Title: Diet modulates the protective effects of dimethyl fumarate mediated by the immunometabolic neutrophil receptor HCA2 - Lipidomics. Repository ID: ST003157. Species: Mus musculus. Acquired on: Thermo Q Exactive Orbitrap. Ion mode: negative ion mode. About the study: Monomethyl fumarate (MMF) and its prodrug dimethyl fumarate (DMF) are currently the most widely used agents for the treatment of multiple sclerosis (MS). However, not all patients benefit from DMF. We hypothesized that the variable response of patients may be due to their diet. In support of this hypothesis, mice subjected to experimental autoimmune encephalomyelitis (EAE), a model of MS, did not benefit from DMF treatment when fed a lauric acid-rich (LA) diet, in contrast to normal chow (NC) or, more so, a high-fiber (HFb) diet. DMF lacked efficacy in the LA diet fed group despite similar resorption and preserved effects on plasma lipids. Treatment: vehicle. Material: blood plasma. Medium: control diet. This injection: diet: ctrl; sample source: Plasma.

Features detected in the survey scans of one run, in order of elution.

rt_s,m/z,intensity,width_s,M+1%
302,873.231,3.6e5,12,50
302,491.320,3.5e5,11,35
302,595.263,3.3e5,9,-
302,941.218,3.3e5,12,48
302,593.479,2.5e5,15,51
302,900.278,2.3e5,9,-
302,648.425,2.0e5,10,34
302,727.226,1.7e5,12,-
302,968.265,1.7e5,11,-
302,588.404,1.5e5,12,-
302,659.239,1.5e5,12,46
302,591.251,1.4e5,11,36
302,781.281,1.4e5,9,-
302,663.250,1.4e5,9,-
302,713.294,1.4e5,9,-
302,985.606,1.4e5,11,77
302,731.238,1.2e5,9,-
302,645.306,9.5e4,11,-
302,729.224,8.9e4,11,-
302,781.471,8.6e4,11,-
302,1023.222,8.2e4,12,-
302,573.453,7.9e4,13,-
302,683.283,7.8e4,12,-
302,858.550,7.8e4,11,-
302,985.245,6.8e4,11,-
303,1009.205,2.5e5,12,35
303,1077.193,1.8e5,11,-
303,795.214,1.5e5,12,-
303,887.247,1.1e5,11,-
303,863.202,1.1e5,12,50
303,955.234,1.0e5,12,-
303,618.270,9.4e4,12,-
303,1036.254,8.8e4,12,-
303,751.271,8.5e4,12,-
303,1145.180,7.6e4,12,-
303,819.259,7.4e4,12,-
303,917.258,7.3e4,8,-
303,326.188,4.2e4,15,-
306,754.245,8.6e4,12,-
306,999.177,6.9e4,12,-
306,344.005,5.2e4,30,-
308,551.360,2.3e5,11,52
308,753.519,7.6e4,6,-
308,615.462,5.4e4,10,-
309,577.375,9.6e4,11,-
309,1063.654,5.6e4,6,-
312,862.607,2.5e5,9,58
312,1265.985,4.1e4,17,-
312,574.416,3.6e4,7,-
314,978.597,2.9e5,11,62
314,937.584,9.5e4,8,-
314,550.353,7.7e4,9,-
314,1005.630,6.8e4,8,47
314,1029.595,6.7e4,10,49
314,520.378,6.1e4,8,-
314,912.574,4.9e4,8,-
314,722.505,4.6e4,14,-
314,983.590,4.1e4,8,-
314,580.399,3.7e4,14,-
314,714.846,3.6e4,34,-
314,576.345,3.6e4,10,-
316,1365.978,4.3e4,14,-
318,467.321,4.7e5,8,34
318,508.357,1.1e5,11,-
318,819.259,9.5e4,15,30
318,591.391,8.0e4,8,31
320,547.309,3.3e5,10,35
320,564.299,1.3e5,9,-
320,615.296,1.1e5,9,28
320,751.272,1.1e5,15,-
320,683.284,1.0e5,9,30
320,537.280,8.5e4,9,27
320,550.389,6.5e4,14,-
320,548.410,6.5e4,10,-
320,955.236,6.4e4,9,-
320,887.247,6.1e4,9,-
320,472.347,5.8e4,7,-
320,608.431,5.2e4,12,49
320,591.335,4.6e4,9,-
323,492.347,2.8e5,10,23
323,522.394,2.2e5,11,32
323,582.416,1.8e5,11,28
323,610.410,9.2e4,10,26
323,552.368,6.5e4,12,28
325,422.308,1.1e5,8,31
325,509.331,6.8e4,11,29
325,605.408,4.0e4,10,-
330,494.363,3.5e5,9,28
330,480.311,6.7e4,10,-
330,698.479,5.1e4,10,38
330,463.323,5.1e4,9,38
330,562.351,4.4e4,9,37
330,864.625,3.8e4,9,67
333,427.323,6.0e4,8,33
338,929.521,4.2e4,9,-
340,605.407,5.0e5,12,35
340,923.508,1.8e5,15,38
340,818.559,1.0e5,30,69
342,673.395,1.3e5,10,-
342,830.523,6.6e4,13,-
342,738.890,5.9e4,15,-
344,762.536,5.8e5,16,62
344,940.483,2.0e5,8,-
344,656.887,1.7e5,80,-
344,564.937,5.2e4,48,-
347,804.508,6.3e5,13,37
347,520.911,5.4e5,13,-
347,361.164,3.3e5,16,15
347,588.899,2.8e5,81,17
347,588.431,2.7e5,12,51
347,827.164,2.5e5,9,-
347,1065.433,2.4e5,11,67
347,872.496,2.3e5,10,-
347,602.914,2.1e5,16,-
347,300.005,2.0e5,13,-
347,547.958,1.8e5,13,28
347,452.923,1.7e5,16,-
347,725.494,1.7e5,11,-
347,615.946,1.5e5,16,-
347,442.092,1.3e5,11,-
347,546.420,1.3e5,8,-
347,459.328,1.2e5,27,-
347,487.227,1.1e5,20,-
347,842.557,1.1e5,20,-
347,751.921,9.9e4,20,-
347,578.870,9.8e4,23,-
347,510.882,9.4e4,20,-
347,816.541,8.7e4,18,-
347,820.572,8.0e4,15,-
347,497.139,7.8e4,13,-
347,970.615,7.7e4,18,-
347,514.894,7.2e4,18,-
347,604.873,5.9e4,16,-
347,316.948,5.8e4,15,-
347,384.936,4.2e4,20,-
350,283.264,6.5e5,11,20
350,409.312,6.4e5,13,34
350,315.042,5.6e5,11,-
350,590.447,4.5e5,13,32
350,293.176,4.0e5,11,17
350,351.252,3.7e5,11,-
350,325.185,3.2e5,11,20
350,311.169,2.4e5,13,-
350,339.200,2.2e5,11,-
350,441.089,2.2e5,13,-
350,342.000,1.6e5,11,-
350,534.927,1.5e5,13,-
350,368.242,1.5e5,13,-
350,794.484,7.0e4,11,-
350,632.458,6.3e4,23,-
350,670.902,5.9e4,78,-
350,634.474,4.3e4,18,-
350,311.202,4.0e4,23,-
350,265.148,3.9e4,18,-
350,351.013,3.6e4,18,-
353,650.440,2.4e5,18,-
353,865.504,1.8e5,13,-
353,378.154,1.3e5,16,19
353,683.934,1.2e5,13,-
353,429.152,4.3e4,23,-
353,632.925,4.3e4,28,-
353,633.114,4.0e4,20,-
355,624.426,6.0e5,14,31
355,564.405,4.7e5,13,32
355,619.423,1.1e5,15,31
355,969.612,9.1e4,21,-
355,760.401,7.6e4,14,-
355,828.390,7.1e4,11,-
355,964.364,7.0e4,10,-
355,896.378,7.0e4,11,-
355,693.418,4.5e4,13,-
355,1032.352,4.2e4,13,-
355,973.634,4.0e4,7,-
358,593.407,4.7e4,10,-
360,1442.782,1.3e5,8,85
360,901.548,4.9e4,14,-
363,1368.766,1.7e5,15,63
363,786.511,6.6e4,17,47
364,602.448,4.5e5,13,35
364,536.389,1.6e5,12,34
364,490.358,6.6e4,9,-
364,1253.776,4.9e4,8,87
366,655.423,1.7e5,8,48
366,866.558,1.4e5,18,47
366,640.370,7.0e4,10,34
366,572.437,4.8e4,15,41
367,560.437,3.9e5,10,39
367,842.558,1.5e5,16,50
367,604.377,5.0e4,11,23
367,591.450,4.8e4,10,-
369,1472.813,4.5e4,13,-
371,780.548,9.7e4,10,63
371,841.505,8.9e4,13,54
371,738.890,4.5e4,65,-
371,1550.844,4.0e4,8,-
372,605.407,6.4e4,13,56
374,601.374,3.3e5,9,32
374,647.379,1.1e5,10,43
374,669.361,9.5e4,9,41
374,873.324,7.5e4,9,-
